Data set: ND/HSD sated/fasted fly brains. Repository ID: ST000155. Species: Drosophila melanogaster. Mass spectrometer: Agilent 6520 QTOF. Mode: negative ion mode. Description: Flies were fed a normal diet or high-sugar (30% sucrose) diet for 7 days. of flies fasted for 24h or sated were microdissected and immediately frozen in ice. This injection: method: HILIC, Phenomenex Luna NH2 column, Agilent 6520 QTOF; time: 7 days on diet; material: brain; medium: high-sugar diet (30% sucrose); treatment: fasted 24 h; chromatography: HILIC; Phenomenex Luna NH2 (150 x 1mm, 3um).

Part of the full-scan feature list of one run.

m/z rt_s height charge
254.959 802 3.2e3 -
156.952 812 2.4e3 -
122.967 817 2.6e3 -
135.029 820 9.0e3 -
194.939 821 3.2e3 -
204.913 821 2.7e3 -
207.069 824 3.3e3 1
131.082 825 2.6e3 -
173.104 826 7.2e3 1
978.985 847 5.2e3 2
964.971 856 4.9e3 2
337.077 867 2.4e3 -
174.955 920 2.3e3 -
210.916 930 2.7e3 -
154.011 942 8.5e3 -
132.030 943 7.3e4 1
169.985 943 9.0e3 1
287.049 943 4.7e3 1
115.004 943 3.7e3 -
303.022 943 3.4e3 -
146.045 955 6.3e4 1
540.053 956 1.2e4 1
184.001 956 8.0e3 1
662.101 956 7.6e3 1
168.027 956 5.0e3 1
128.035 957 7.7e3 1
578.009 959 2.6e3 -
210.917 965 2.2e3 -
132.936 981 3.6e3 -
220.887 991 2.1e3 -
293.081 1010 2.7e3 1
217.083 1015 2.8e3 -
445.052 1023 2.5e3 -
274.104 1024 7.0e3 1
210.920 1034 2.4e3 -
140.011 1038 2.7e3 -
258.037 1065 2.4e3 -
210.918 1067 3.0e3 -
234.922 1069 4.2e3 -
210.924 1070 3.5e3 -
293.891 1074 2.3e3 -
370.868 1077 3.2e3 -
174.956 1077 2.9e3 -
274.880 1077 2.1e3 -
233.924 1078 4.5e3 -
366.886 1078 2.3e3 -
292.891 1080 9.3e3 -
287.911 1080 2.1e3 -
364.889 1085 4.6e3 -
232.924 1086 2.8e4 -
155.947 1090 2.5e3 -
136.937 1091 5.6e3 -
154.947 1092 2.0e4 -
310.901 1092 5.7e3 -
288.909 1092 5.5e3 -
172.958 1093 3.0e4 -
173.957 1093 3.5e3 -
286.912 1094 1.2e4 -
560.139 1094 6.0e3 1
210.926 1098 3.4e3 -
208.934 1099 5.7e3 -
321.088 1103 2.3e3 -
258.921 1104 4.5e3 -
207.069 1104 2.5e3 -
306.077 1105 3.1e4 1
207.067 1117 2.3e3 -
398.863 1119 2.3e3 -
352.858 1120 2.4e3 -
335.902 1120 2.1e3 -
534.809 1121 3.3e3 1
414.875 1121 2.2e3 1
396.865 1122 7.9e3 1
248.972 1122 4.7e3 -
456.832 1122 2.8e3 -
395.868 1122 2.4e3 -
291.084 1123 3.0e4 1
474.842 1123 7.0e3 1
329.030 1124 2.1e4 1
336.898 1124 8.8e3 1
351.012 1124 2.8e3 -
414.872 1124 2.1e3 1
275.091 1125 2.4e3 -
261.074 1126 3.1e3 -
188.056 1127 1.2e4 1
344.005 1128 6.7e3 -
71.015 1130 2.1e3 -
371.070 1132 4.7e3 1
174.041 1133 3.0e5 1
130.051 1133 5.5e4 1
114.020 1133 7.5e3 -
115.005 1133 6.4e3 -
88.041 1133 6.2e3 -
156.030 1133 5.7e3 -
211.996 1133 4.1e3 -
112.040 1133 2.8e3 -
132.032 1133 2.2e3 -
196.022 1134 6.7e3 1
117.035 1142 8.7e3 -
115.019 1142 5.9e3 -
137.043 1143 3.5e4 -
